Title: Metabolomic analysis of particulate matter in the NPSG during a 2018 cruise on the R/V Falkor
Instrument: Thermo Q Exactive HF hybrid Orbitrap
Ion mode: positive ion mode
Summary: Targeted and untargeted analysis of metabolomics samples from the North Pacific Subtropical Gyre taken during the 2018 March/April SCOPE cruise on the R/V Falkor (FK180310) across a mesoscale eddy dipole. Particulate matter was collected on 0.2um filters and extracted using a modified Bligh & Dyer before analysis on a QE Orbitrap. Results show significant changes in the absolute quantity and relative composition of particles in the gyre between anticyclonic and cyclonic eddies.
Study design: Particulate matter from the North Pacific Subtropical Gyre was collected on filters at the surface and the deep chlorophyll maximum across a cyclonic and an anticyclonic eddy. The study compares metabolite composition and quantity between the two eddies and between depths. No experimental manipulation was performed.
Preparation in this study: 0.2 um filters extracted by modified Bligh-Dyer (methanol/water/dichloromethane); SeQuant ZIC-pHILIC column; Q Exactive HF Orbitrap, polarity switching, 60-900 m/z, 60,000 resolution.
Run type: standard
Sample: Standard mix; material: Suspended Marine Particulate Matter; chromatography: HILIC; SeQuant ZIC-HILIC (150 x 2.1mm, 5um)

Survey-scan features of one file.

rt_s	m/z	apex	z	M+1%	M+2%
301	366.212	9.6e4	-	-	-
301	450.270	6.6e4	-	-	-
301	179.143	6.6e4	-	-	-
301	442.869	5.9e4	-	-	-
301	108.081	5.7e4	-	-	-
301	191.107	5.5e4	-	-	-
301	165.063	5.3e4	-	-	-
301	408.259	5.2e4	-	-	-
301	203.092	4.6e4	-	-	-
301	193.134	4.2e4	-	-	-
301	128.107	3.9e4	-	-	-
303	178.123	4.8e4	-	-	-
303	299.185	4.0e4	-	-	-
304	134.118	5.8e4	-	-	-
304	177.114	5.1e4	-	-	-
304	228.131	5.1e4	-	-	-
304	159.117	4.8e4	-	-	-
304	275.149	4.6e4	-	-	-
304	137.071	4.5e4	-	-	-
304	105.074	4.3e4	-	-	-
304	223.097	4.2e4	-	-	-
306	273.969	1.5e5	-	-	-
306	256.264	6.1e4	-	-	-
306	232.942	4.7e4	-	-	-
306	228.159	4.6e4	-	-	-
306	390.249	4.5e4	-	-	-
306	162.103	4.5e4	-	-	-
306	183.113	4.3e4	-	-	-
307	138.066	6.5e4	-	-	-
307	151.148	5.9e4	-	-	-
307	285.133	5.2e4	-	-	-
307	185.154	4.6e4	-	-	-
307	88.040	4.3e4	-	-	-
307	127.112	4.0e4	-	-	-
308	199.181	6.4e4	-	-	-
308	225.123	4.2e4	-	-	-
308	325.201	4.1e4	-	-	-
308	149.133	4.7e4	-	-	-
308	273.170	4.3e4	-	-	-
308	196.097	4.0e4	-	-	-
309	127.075	1.8e5	-	-	-
309	197.154	8.6e4	-	-	-
309	107.050	6.2e4	-	-	-
309	284.295	5.2e4	-	-	-
309	160.097	4.0e4	-	-	-
309	216.086	4.0e4	-	-	-
310	313.143	6.1e4	-	-	-
310	175.112	5.8e4	-	-	-
310	122.547	5.0e4	-	-	-
310	167.143	4.8e4	-	-	-
310	259.154	4.5e4	-	-	-
310	338.181	4.4e4	-	-	-
310	207.124	3.8e4	-	-	-
310	172.133	3.8e4	-	-	-
311	129.066	4.9e4	-	-	-
311	286.165	4.0e4	-	-	-
311	340.348	3.9e4	-	-	-
312	414.989	5.4e4	-	-	-
312	137.082	3.6e4	-	-	-
313	95.049	7.8e4	-	-	-
313	239.022	4.0e4	-	-	-
313	183.113	3.8e4	-	-	-
314	224.128	4.9e4	-	-	-
314	562.890	4.2e4	-	-	-
314	105.066	3.7e4	-	-	-
314	330.191	3.4e4	-	-	-
316	193.046	5.2e4	-	-	-
316	259.118	4.9e4	-	-	-
317	162.103	3.5e4	-	-	-
318	125.091	4.5e4	-	-	-
318	185.154	4.2e4	-	-	-
318	127.112	4.0e4	-	-	-
320	223.097	5.2e4	-	-	-
320	404.228	4.2e4	-	-	-
320	136.022	3.9e4	-	-	-
320	290.269	3.9e4	-	-	-
321	192.102	4.2e4	-	-	-
322	331.175	4.4e4	-	-	-
322	158.015	4.3e4	-	-	-
322	226.108	3.6e4	-	-	-
323	126.055	6.8e4	-	-	-
323	225.148	6.0e4	-	-	-
323	264.181	4.7e4	-	-	-
323	143.107	4.3e4	-	-	-
323	173.117	3.8e4	-	-	-
323	134.071	3.7e4	-	-	-
324	103.051	4.2e4	-	-	-
324	273.170	4.1e4	-	-	-
324	264.018	3.7e4	-	-	-
325	96.081	5.2e4	-	-	-
325	178.123	5.2e4	-	-	-
325	299.185	4.6e4	-	-	-
325	177.114	4.5e4	-	-	-
325	114.066	4.4e4	-	-	-
325	444.867	4.3e4	-	-	-
325	289.165	3.8e4	-	-	-
325	340.348	3.7e4	-	-	-
325	240.123	3.5e4	-	-	-
325	122.105	3.5e4	-	-	-
326	209.077	8.7e4	-	-	-
326	95.049	6.9e4	-	-	-
326	207.138	6.3e4	-	-	-
326	196.133	4.8e4	-	-	-
326	147.081	4.6e4	-	-	-
326	138.099	4.2e4	-	-	-
326	262.105	4.0e4	-	-	-
326	96.089	3.9e4	-	-	-
326	300.192	3.9e4	-	-	-
326	340.197	3.8e4	-	-	-
326	172.181	3.5e4	-	-	-
328	137.082	4.6e4	-	-	-
328	218.103	3.6e4	-	-	-
328	97.040	3.5e4	-	-	-
329	244.118	4.1e4	-	-	-
329	162.103	4.1e4	-	-	-
329	167.118	4.0e4	-	-	-
329	119.035	1.3e5	-	-	-
329	272.186	4.2e4	-	-	-
329	243.160	3.7e4	-	-	-
330	144.066	1.8e5	-	-	-
330	110.035	1.2e5	-	-	-
330	241.068	1.1e5	-	-	-
330	175.002	6.0e4	-	-	-
330	88.040	5.3e4	-	-	-
330	273.084	5.2e4	-	-	-
330	136.632	5.1e4	-	-	-
330	448.254	4.3e4	-	-	-
330	137.461	4.2e4	-	-	-
331	150.103	5.3e4	-	-	-
331	240.109	4.8e4	-	-	-
331	193.109	3.8e4	-	-	-
332	295.066	1.4e5	-	-	-
332	200.054	7.0e4	-	-	-
332	94.041	5.0e4	-	-	-
332	180.044	4.9e4	-	-	-
332	271.116	3.7e4	-	-	-
333	444.867	3.5e4	-	-	-
335	160.031	8.7e4	-	-	-
335	178.072	5.5e4	-	-	-
335	154.098	4.8e4	-	-	-
335	122.547	4.1e4	-	-	-
336	107.050	4.2e4	-	-	-
336	317.160	3.4e4	-	-	-
337	83.050	8.6e4	-	-	-
337	102.022	5.8e4	-	-	-
337	102.067	4.6e4	-	-	-
337	295.191	4.5e4	-	-	-
337	165.102	4.0e4	-	-	-
338	105.045	6.1e4	-	-	-
338	325.114	5.8e4	-	-	-
338	126.077	5.1e4	-	-	-
339	158.081	4.7e4	-	-	-
339	316.212	4.1e4	-	-	-
339	134.071	3.8e4	-	-	-
339	382.207	3.6e4	-	-	-
339	147.117	6.0e4	-	-	-
339	149.060	5.0e4	-	-	-
339	284.295	5.0e4	-	-	-
339	127.112	4.7e4	-	-	-
340	127.075	1.5e5	-	-	-
340	450.270	4.7e4	-	-	-
340	286.165	4.4e4	-	-	-
340	185.154	3.6e4	-	-	-
341	95.050	6.8e4	-	-	-
341	264.018	4.7e4	-	-	-
341	147.081	4.4e4	-	-	-
341	275.149	4.3e4	-	-	-
341	340.197	4.2e4	-	-	-
341	290.269	3.6e4	-	-	-
342	287.149	5.9e4	-	-	-
342	360.238	5.6e4	-	-	-
342	155.082	4.6e4	-	-	-
342	269.011	4.3e4	-	-	-
342	160.097	4.2e4	-	-	-
342	203.092	3.9e4	-	-	-
343	357.098	5.1e4	-	-	-
343	304.212	4.9e4	-	-	-
343	181.108	4.0e4	-	-	-
344	267.159	1.0e5	-	-	-
344	138.099	3.8e4	-	-	-
345	221.117	4.2e4	-	-	-
346	95.049	7.1e4	-	-	-
346	313.044	6.1e4	-	-	-
346	244.191	4.7e4	-	-	-
346	198.149	4.6e4	-	-	-
347	444.867	4.4e4	-	-	-
347	218.103	4.1e4	-	-	-
347	97.040	3.9e4	-	-	-
348	207.124	3.9e4	-	-	-
348	354.212	3.9e4	-	-	-
349	88.051	5.6e4	-	-	-
349	153.127	5.4e4	-	-	-
349	114.067	4.0e4	-	-	-
350	408.259	4.4e4	-	-	-
350	143.070	6.0e4	-	-	-
350	396.223	6.0e4	-	-	-
350	390.249	4.7e4	-	-	-
351	119.069	4.2e4	-	-	-
351	381.230	3.8e4	-	-	-
352	227.088	4.6e4	-	-	-
353	434.238	6.0e4	-	-	-
353	101.026	4.0e4	-	-	-
354	252.109	6.5e4	-	-	-
354	275.149	5.7e4	-	-	-
354	183.113	5.6e4	-	-	-
354	225.123	5.2e4	-	-	-
354	138.066	4.9e4	-	-	-
354	105.074	4.7e4	-	-	-
354	295.191	4.6e4	-	-	-
354	331.175	4.5e4	-	-	-
354	144.102	3.7e4	-	-	-
355	278.212	7.4e4	-	-	-
356	193.046	5.7e4	-	-	-
356	288.290	4.7e4	-	-	-
357	167.154	5.9e4	-	-	-
357	189.113	5.0e4	-	-	-
357	143.067	4.8e4	-	-	-
358	263.111	1.6e5	-	-	-
358	422.111	1.2e5	-	-	-
358	387.199	6.3e4	-	-	-
358	343.174	5.5e4	-	-	-
358	175.112	5.0e4	-	-	-
358	95.546	4.9e4	-	-	-
358	107.050	4.3e4	-	-	-
359	72.081	1.4e5	-	-	-
359	438.270	5.5e4	-	-	-
359	359.206	4.3e4	-	-	-
359	435.107	1.7e5	-	-	-
359	91.030	1.2e5	-	-	-
359	442.869	5.7e4	-	-	-
359	149.133	5.4e4	-	-	-
360	127.443	1.2e5	-	-	-
360	257.139	1.1e5	-	-	-
360	480.002	1.0e5	-	-	-
360	266.223	1.0e5	-	-	-
360	230.021	8.0e4	-	-	-
360	95.050	7.2e4	-	-	-
360	357.190	7.1e4	-	-	-
360	85.077	6.8e4	-	-	-
360	231.123	6.5e4	-	-	-
360	153.102	5.7e4	-	-	-
360	136.076	5.2e4	-	-	-
360	167.047	4.9e4	-	-	-
360	304.212	4.7e4	-	-	-
360	181.108	4.3e4	-	-	-
361	126.704	1.2e5	-	-	-
361	202.108	7.6e4	-	-	-
361	125.091	7.4e4	-	-	-
361	338.160	7.0e4	-	-	-
361	244.191	5.9e4	-	-	-
361	264.018	5.6e4	-	-	-
361	272.149	5.5e4	-	-	-
361	444.867	5.3e4	-	-	-
361	360.238	5.3e4	-	-	-
361	299.185	5.3e4	-	-	-
361	214.108	5.2e4	-	-	-
361	108.081	4.5e4	-	-	-
362	413.987	6.3e4	-	-	-
362	371.205	5.8e4	-	-	-
362	224.128	5.4e4	-	-	-
363	127.178	6.5e4	-	-	-
363	360.202	6.1e4	-	-	-
363	183.161	5.6e4	-	-	-
363	289.165	5.0e4	-	-	-
363	96.056	4.8e4	-	-	-
363	354.212	4.6e4	-	-	-
364	290.049	1.4e5	-	-	-
364	210.113	8.1e4	-	-	-
364	68.025	5.4e4	-	-	-
364	88.040	5.2e4	-	-	-
365	488.097	1.6e5	-	-	-
365	135.067	1.0e5	-	-	-
365	95.049	9.1e4	-	-	-
365	126.967	7.4e4	-	-	-
365	108.056	7.1e4	-	-	-
365	259.118	6.6e4	-	-	-
365	178.123	6.6e4	-	-	-
365	448.255	6.6e4	-	-	-
365	346.186	6.4e4	-	-	-
365	365.205	6.2e4	-	-	-
365	445.241	6.1e4	-	-	-
365	250.086	5.6e4	-	-	-
365	167.118	5.5e4	-	-	-
365	165.063	5.2e4	-	-	-
366	70.066	5.8e4	-	-	-
366	173.011	5.6e4	-	-	-
367	153.077	1.1e5	-	-	-
367	216.073	1.0e5	-	-	-
367	247.167	7.9e4	-	-	-
367	240.142	7.8e4	-	-	-
367	277.078	7.1e4	-	-	-
367	325.201	6.1e4	-	-	-
367	249.090	6.0e4	-	-	-
367	154.098	5.6e4	-	-	-
367	227.313	5.2e4	-	-	-
367	64.017	5.1e4	-	-	-
368	224.091	1.2e5	-	-	-
368	138.103	6.6e4	-	-	-
368	246.134	6.5e4	-	-	-
368	327.180	6.2e4	-	-	-
368	422.275	6.1e4	-	-	-
368	449.385	6.0e4	-	-	-
368	136.051	5.6e4	-	-	-
368	348.039	5.4e4	-	-	-
368	148.087	5.1e4	-	-	-
368	143.067	3.7e4	-	-	-
368	136.022	5.1e4	-	-	-
368	256.263	4.6e4	-	-	-
369	138.066	4.7e4	-	-	-
370	111.745	7.5e4	-	-	-
370	112.358	7.4e4	-	-	-
370	165.063	6.2e4	-	-	-
370	158.154	6.0e4	-	-	-
370	191.107	4.0e4	-	-	-
371	362.031	1.7e5	-	-	-
371	225.123	4.9e4	-	-	-
373	177.091	7.3e4	-	-	-
373	277.199	6.3e4	-	-	-
373	137.060	5.2e4	-	-	-
373	147.081	4.8e4	-	-	-
373	119.069	4.6e4	-	-	-
374	158.027	5.8e4	-	-	-
374	362.181	3.9e4	-	-	-
375	223.133	9.5e4	-	-	-
375	352.036	8.4e4	-	-	-
375	376.197	7.4e4	-	-	-
375	185.046	7.0e4	-	-	-
375	374.217	6.8e4	-	-	-
375	248.043	6.3e4	-	-	-
375	96.056	5.1e4	-	-	-
375	329.158	5.0e4	-	-	-
375	266.053	4.7e4	-	-	-
375	396.223	4.4e4	-	-	-
376	241.155	1.2e5	-	-	-
376	255.123	1.0e5	-	-	-
376	308.047	8.9e4	-	-	-
376	95.049	8.4e4	-	-	-
376	318.155	7.7e4	-	-	-
376	186.043	6.6e4	-	-	-
376	354.212	6.3e4	-	-	-
376	413.987	6.0e4	-	-	-
376	149.060	5.9e4	-	-	-
376	290.269	5.9e4	-	-	-
376	196.097	5.3e4	-	-	-
376	167.154	5.3e4	-	-	-
376	226.108	4.7e4	-	-	-
376	335.189	4.4e4	-	-	-
376	208.025	4.4e4	-	-	-
377	151.087	1.3e5	-	-	-
377	187.144	7.0e4	-	-	-
377	199.133	6.3e4	-	-	-
377	119.090	4.4e4	-	-	-
377	216.124	4.3e4	-	-	-
377	140.082	1.2e5	-	-	-
377	167.071	8.5e4	-	-	-
377	250.086	5.5e4	-	-	-
377	154.098	5.4e4	-	-	-
377	244.118	5.4e4	-	-	-
377	210.062	5.2e4	-	-	-
377	207.138	5.0e4	-	-	-
378	85.048	1.5e5	-	-	-
378	88.051	6.6e4	-	-	-
378	225.149	5.5e4	-	-	-
378	266.160	5.3e4	-	-	-
378	193.134	4.3e4	-	-	-
378	136.076	3.9e4	-	-	-
379	182.012	1.8e5	-	-	-
379	206.078	9.4e4	-	-	-
379	213.087	5.4e4	-	-	-
379	141.066	5.2e4	-	-	-
379	186.061	4.7e4	-	-	-
380	167.035	1.3e5	-	-	-
380	331.175	6.2e4	-	-	-
380	168.102	6.1e4	-	-	-
380	244.191	5.4e4	-	-	-
380	438.270	5.2e4	-	-	-
380	136.994	4.8e4	-	-	-
380	360.202	4.6e4	-	-	-
381	128.082	7.7e4	-	-	-
381	105.954	6.5e4	-	-	-
381	209.066	6.5e4	-	-	-
381	165.128	6.3e4	-	-	-
381	179.067	6.1e4	-	-	-
381	137.060	5.7e4	-	-	-
381	272.149	5.3e4	-	-	-
381	275.149	5.1e4	-	-	-
381	154.123	4.7e4	-	-	-
382	249.039	7.5e4	-	-	-
382	313.164	6.4e4	-	-	-
382	106.066	5.9e4	-	-	-
382	122.547	5.9e4	-	-	-
382	140.056	5.9e4	-	-	-
382	64.017	5.5e4	-	-	-
382	325.202	4.9e4	-	-	-
383	129.066	8.2e4	-	-	-
383	232.118	6.9e4	-	-	-
383	147.085	6.2e4	-	-	-
383	294.191	6.1e4	-	-	-
383	198.149	5.2e4	-	-	-
383	424.254	4.9e4	-	-	-
